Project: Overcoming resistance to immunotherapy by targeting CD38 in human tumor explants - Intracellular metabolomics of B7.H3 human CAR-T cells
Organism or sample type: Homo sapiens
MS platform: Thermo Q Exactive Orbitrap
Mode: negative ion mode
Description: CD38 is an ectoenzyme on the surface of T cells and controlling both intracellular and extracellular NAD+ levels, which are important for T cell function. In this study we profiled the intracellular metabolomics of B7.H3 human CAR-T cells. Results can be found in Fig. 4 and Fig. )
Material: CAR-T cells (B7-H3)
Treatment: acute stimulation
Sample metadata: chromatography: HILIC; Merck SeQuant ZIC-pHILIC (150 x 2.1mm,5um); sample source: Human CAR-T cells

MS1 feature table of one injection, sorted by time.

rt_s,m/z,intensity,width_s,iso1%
546,265.046,2.0e5,7,-
546,345.103,1.8e5,7,-
546,290.099,1.6e5,16,-
546,423.080,1.5e5,7,-
547,351.093,3.9e5,12,-
547,221.056,3.0e5,8,-
547,407.083,2.7e5,14,-
547,351.073,2.2e5,9,-
547,424.968,1.9e5,9,-
547,207.051,1.8e5,13,-
547,116.959,1.7e5,31,-
547,180.990,1.5e5,9,-
547,155.035,1.5e5,19,-
548,335.062,1.2e6,10,-
548,142.998,1.1e6,14,-
548,155.994,9.4e5,12,-
548,162.960,6.7e5,5,-
548,179.056,6.4e5,18,-
548,208.934,5.0e5,10,-
548,228.931,4.0e5,5,-
548,208.985,3.5e5,12,-
548,122.967,3.4e5,6,-
548,367.105,3.3e5,8,-
548,188.939,2.1e5,5,-
549,113.024,1.0e6,25,-
549,232.924,6.5e5,14,-
549,377.072,4.8e5,9,26
549,125.024,4.6e5,39,-
549,170.833,3.7e5,8,-
549,300.084,2.4e5,22,-
549,242.030,2.4e5,9,-
549,330.051,2.2e5,13,-
549,210.931,2.2e5,8,-
549,172.830,1.7e5,8,-
549,246.061,1.7e5,16,-
549,229.082,1.7e5,40,-
549,168.836,1.6e5,8,-
549,194.939,1.6e5,17,-
550,435.078,1.3e6,14,22
550,343.041,1.2e6,16,-
550,331.047,9.5e5,10,11
550,166.054,9.3e5,145,-
550,203.019,8.9e5,10,-
550,283.029,4.6e5,10,-
550,151.051,4.0e5,15,-
550,363.057,3.5e5,12,-
550,265.056,3.3e5,15,-
550,361.007,3.3e5,8,-
550,343.030,3.0e5,12,-
550,173.957,2.2e5,20,-
550,249.061,2.1e5,15,-
550,223.045,2.1e5,18,-
550,295.042,2.1e5,9,-
550,285.025,1.9e5,13,-
550,360.971,1.8e5,8,-
550,409.025,1.7e5,10,-
550,371.062,1.6e5,14,-
550,199.072,1.6e5,20,-
550,205.052,1.5e5,9,-
551,390.981,4.7e5,10,-
551,103.999,4.1e5,59,-
551,168.043,3.6e5,12,-
551,303.035,3.1e5,17,-
551,174.012,2.7e5,15,-
551,189.051,2.7e5,17,-
551,291.035,2.1e5,19,-
551,141.019,2.1e5,23,-
551,282.993,2.0e5,14,-
551,125.900,1.9e5,12,-
551,194.905,1.7e5,8,-
551,247.056,1.7e5,16,-
551,239.139,1.7e5,91,-
551,362.986,1.7e5,9,-
551,276.931,1.7e5,15,-
551,336.898,1.6e5,15,-
551,170.997,1.6e5,21,-
551,302.051,1.5e5,16,-
551,248.077,1.5e5,16,-
551,442.962,1.5e5,5,-
553,364.985,2.3e5,9,-
553,205.035,2.0e5,13,-
553,314.965,1.8e5,13,-
553,279.035,1.7e5,16,-
554,228.931,4.4e5,5,-
554,118.051,2.9e5,12,-
554,325.125,2.5e5,7,-
554,254.015,2.0e5,27,-
554,273.007,1.9e5,7,-
554,292.891,1.5e5,8,-
555,395.083,4.1e5,13,-
555,372.970,3.8e5,12,-
555,313.112,3.4e5,7,-
555,347.060,3.1e5,13,-
555,236.987,2.8e5,12,-
555,207.036,2.3e5,7,-
555,491.084,2.0e5,10,-
555,332.976,1.9e5,12,-
555,304.067,1.7e5,17,-
555,206.030,1.6e5,21,-
556,247.093,1.3e6,13,-
556,321.080,9.3e5,14,-
556,188.020,7.0e5,13,-
556,307.078,4.2e5,12,-
556,349.077,3.0e5,13,-
556,199.036,2.8e5,10,-
556,108.012,2.8e5,10,-
556,218.066,2.3e5,10,-
556,405.067,2.2e5,15,-
556,212.056,2.1e5,13,-
556,371.046,2.0e5,14,-
556,312.036,1.7e5,7,-
556,297.972,1.6e5,6,-
557,127.051,1.3e6,10,-
557,337.041,1.2e6,44,17
557,292.058,8.5e5,7,-
557,195.051,4.2e5,12,-
557,294.993,3.1e5,15,-
557,109.040,2.6e5,92,-
557,372.108,2.0e5,9,-
557,149.994,1.8e5,103,-
557,338.016,1.6e5,6,-
557,197.958,1.5e5,19,-
558,230.066,1.0e6,10,-
558,314.040,1.7e5,5,-
558,246.033,1.6e5,17,-
559,383.046,1.0e6,13,13
559,364.051,7.0e5,8,-
559,130.998,3.8e5,23,-
559,124.002,3.3e5,6,-
559,126.019,2.9e5,34,-
561,121.040,7.3e5,16,-
561,341.072,4.2e5,16,-
561,112.988,2.2e5,20,-
561,366.067,2.0e5,31,-
561,329.032,1.5e5,6,-
561,139.975,1.5e5,125,-
562,319.047,5.7e5,12,-
562,376.041,5.3e5,13,-
562,418.000,5.3e5,12,-
562,79.957,4.9e5,9,-
562,91.022,4.7e5,468,-
562,787.119,3.4e5,8,-
562,286.977,3.3e5,13,-
562,333.027,3.2e5,24,-
562,543.014,3.1e5,9,-
562,624.067,2.4e5,7,-
562,325.041,2.3e5,18,-
562,251.017,2.2e5,10,-
562,404.013,2.2e5,15,-
562,335.095,1.6e5,16,-
562,646.049,1.6e5,6,-
563,125.006,7.4e5,12,-
563,321.013,5.4e5,14,-
563,499.051,5.1e5,8,-
563,521.032,4.5e5,9,-
563,341.108,3.8e5,12,-
563,214.048,3.6e5,10,-
563,348.062,3.6e5,14,-
563,355.051,3.3e5,32,-
563,374.053,2.2e5,13,-
563,344.043,2.0e5,20,-
563,771.065,1.6e5,5,-
564,374.041,1.1e6,13,-
564,163.999,8.5e5,13,-
564,391.051,6.8e5,12,24
564,365.036,6.5e5,15,-
564,231.062,3.4e5,14,-
564,125.004,3.3e5,8,-
564,345.027,3.2e5,9,-
564,411.077,2.8e5,17,-
564,423.091,2.1e5,14,-
565,339.056,1.3e6,20,-
565,278.002,8.2e5,15,-
565,189.003,5.8e5,16,-
565,112.988,5.0e5,10,-
565,113.035,4.5e5,13,-
565,272.999,3.5e5,13,-
565,124.013,3.2e5,12,-
565,347.025,2.8e5,20,-
565,393.012,1.8e5,10,-
565,127.897,1.6e5,28,-
565,471.025,1.5e5,16,-
566,222.043,9.5e5,10,-
566,309.046,5.6e5,28,-
566,335.042,5.3e5,17,-
566,437.020,5.1e5,9,-
566,546.110,4.4e5,13,-
566,346.046,4.1e5,12,-
566,200.024,3.7e5,12,-
566,429.048,3.4e5,10,-
566,357.026,2.8e5,12,-
566,350.049,2.5e5,14,-
566,361.022,2.3e5,15,-
566,265.019,1.8e5,20,-
568,124.010,8.9e5,12,-
568,80.012,5.8e5,9,-
568,122.967,4.6e5,8,-
568,469.017,3.8e5,7,-
568,162.960,3.6e5,6,-
568,153.028,2.5e5,8,-
568,194.991,1.9e5,10,-
568,543.105,1.6e5,9,-
569,373.038,1.2e6,9,-
569,418.092,1.1e6,13,19
569,197.006,1.1e6,10,-
569,253.002,7.6e5,15,-
569,174.964,5.4e5,10,-
569,234.991,3.4e5,13,-
569,520.034,2.3e5,6,-
569,463.015,2.0e5,10,-
570,175.037,5.8e5,13,-
570,372.030,3.2e5,7,-
570,175.042,3.0e5,14,-
570,443.077,2.9e5,9,-
570,162.049,2.3e5,8,-
570,386.087,2.2e5,10,-
570,340.060,2.2e5,17,-
570,280.994,1.6e5,15,-
571,356.975,8.2e5,23,14
571,122.975,5.9e5,18,-
571,175.085,5.3e5,13,-
571,125.900,2.2e5,17,-
571,327.056,1.5e5,22,-
572,188.056,4.8e5,10,-
572,86.025,2.6e5,15,-
572,110.072,2.6e5,25,-
572,355.979,2.4e5,23,-
572,337.077,2.0e5,8,-
572,507.079,2.0e5,13,-
572,145.050,1.9e5,19,-
573,151.025,1.7e5,28,-
574,385.062,8.2e5,15,-
574,349.041,4.6e5,28,-
574,142.014,2.1e5,20,-
574,225.099,1.8e5,10,-
576,193.035,2.7e5,24,-
576,115.023,2.0e5,14,-
577,291.083,3.9e5,24,-
577,336.057,2.4e5,20,-
577,125.900,2.1e5,8,-
577,227.067,1.8e5,12,-
577,265.082,1.7e5,12,-
578,185.056,3.4e5,22,-
578,170.009,2.0e5,29,-
578,125.035,1.5e5,53,-
579,275.088,8.8e5,23,14
579,251.040,6.4e5,27,-
579,257.077,3.5e5,15,-
579,177.040,1.9e5,17,-
580,257.030,5.4e5,15,-
580,291.072,3.7e5,13,-
580,257.924,2.0e5,16,-
580,298.913,1.7e5,13,-
581,328.058,6.5e5,12,-
581,167.046,4.3e5,23,-
581,229.046,2.5e5,14,-
581,289.067,2.4e5,20,-
581,152.534,2.4e5,13,-
581,331.061,2.1e5,7,-
581,350.040,1.8e5,8,-
583,153.019,9.9e5,13,9
583,201.040,8.3e5,27,-
583,236.987,4.1e5,14,-
583,332.975,3.3e5,10,-
583,427.035,2.8e5,21,-
583,336.898,2.7e5,15,-
583,276.931,2.4e5,17,-
583,183.029,2.4e5,37,-
583,320.991,1.6e5,12,-
583,174.012,1.6e5,48,-
584,203.019,1.0e6,15,10
584,104.035,8.1e5,12,-
584,314.965,3.6e5,20,-
584,305.032,1.9e5,12,-
584,134.047,1.9e5,27,-
585,108.042,1.3e6,12,-
585,343.030,1.2e6,17,17
585,141.019,5.2e5,16,-
585,236.030,4.7e5,9,-
585,77.028,4.7e5,13,-
585,259.045,4.2e5,29,-
585,272.088,2.9e5,17,-
585,185.009,2.8e5,22,-
585,299.040,1.8e5,27,-
585,183.077,1.7e5,19,-
586,74.025,1.2e6,14,-
586,365.053,5.8e5,15,-
586,266.998,3.1e5,15,-
586,369.046,2.4e5,39,-
586,198.040,2.2e5,27,-
586,243.061,1.6e5,22,-
587,215.019,7.2e5,20,-
587,146.038,4.8e5,12,-
587,208.020,3.2e5,16,-
587,318.022,2.1e5,9,-
588,391.088,6.6e5,22,-
588,383.083,4.6e5,8,-
588,338.073,2.1e5,16,-
588,248.077,2.0e5,23,-
588,505.012,1.7e5,17,-
590,409.098,1.1e6,20,19
590,333.046,6.1e5,19,-
590,344.975,4.4e5,14,-
590,146.053,4.3e5,9,-
590,255.062,4.1e5,25,-
590,405.067,4.0e5,24,-
590,320.011,3.0e5,14,-
590,146.036,2.6e5,8,-
590,123.056,2.2e5,27,-
590,223.072,2.2e5,10,-
590,397.114,1.8e5,8,-
590,395.083,1.6e5,28,-
590,94.977,1.6e5,44,-
591,337.062,7.7e5,10,-
591,321.094,5.8e5,9,-
591,78.959,5.7e5,15,-
591,159.041,4.9e5,25,-
591,159.030,4.4e5,14,-
591,184.001,4.2e5,12,-
591,320.062,4.2e5,25,-
591,211.072,3.9e5,12,-
591,293.098,3.8e5,25,-
591,231.014,3.7e5,16,-
591,205.035,3.6e5,14,-
591,249.061,3.5e5,13,-
591,349.077,3.3e5,20,-
591,228.051,3.1e5,36,-
591,187.024,2.7e5,48,-
591,407.083,2.2e5,45,-
591,163.051,2.2e5,13,-
591,362.109,2.1e5,23,-
591,353.036,2.1e5,14,-
591,309.093,2.0e5,8,-
591,343.076,2.0e5,9,-
591,125.900,1.8e5,14,-
591,112.040,1.7e5,20,-
591,110.985,1.6e5,7,-
592,134.049,1.1e6,9,-
592,154.027,9.8e5,12,-
592,290.051,9.0e5,10,12
592,329.111,8.5e5,8,11
592,107.066,7.5e5,9,-
592,147.043,5.8e5,9,-
592,181.061,4.7e5,15,-
592,151.056,4.4e5,8,-
592,151.051,4.2e5,20,-
592,156.030,3.2e5,12,-
592,292.067,3.2e5,14,-
592,218.066,2.4e5,12,-
592,264.982,2.2e5,21,-
592,342.960,2.0e5,30,-
592,387.056,1.7e5,44,-
592,295.067,1.7e5,29,-
592,520.128,1.7e5,7,-
592,139.003,1.6e5,21,-
592,232.082,1.5e5,9,-
592,207.051,1.5e5,21,-
593,130.051,1.4e6,10,6
593,305.051,9.2e5,46,-
593,321.046,6.5e5,17,-
593,122.985,5.8e5,10,-
593,250.019,3.3e5,12,-
593,377.072,3.0e5,24,-
593,331.055,2.7e5,9,-
593,498.147,2.7e5,7,-
593,232.046,2.2e5,24,-
593,262.056,2.1e5,21,-
593,153.067,1.8e5,27,-
593,221.061,1.8e5,9,-
593,360.055,1.7e5,15,-
593,200.056,1.6e5,19,-
593,260.041,1.6e5,13,-
593,95.962,1.6e5,12,-
593,186.025,1.5e5,10,-
594,275.040,1.4e6,29,13
594,351.093,5.1e5,13,-
594,265.056,4.7e5,24,-
594,216.051,4.6e5,15,-
594,230.078,3.7e5,13,-
594,144.030,2.6e5,28,-
594,257.041,2.1e5,10,-
594,146.093,1.7e5,8,-
595,182.009,2.2e5,13,-
595,225.051,2.0e5,20,-
595,230.066,1.9e5,32,-
595,282.993,1.7e5,39,-
595,331.067,1.7e5,22,-
596,189.040,6.9e5,12,-
596,162.040,5.0e5,27,-
596,271.056,2.5e5,16,-
596,212.056,1.6e5,50,-
598,327.046,8.3e5,16,13
598,267.072,4.1e5,13,-
598,274.056,4.0e5,20,-
598,102.019,3.9e5,29,-
598,288.949,2.8e5,20,-
598,300.049,2.3e5,12,-
598,371.062,1.5e5,28,-
599,558.065,1.4e6,13,22
599,301.065,4.3e5,8,-
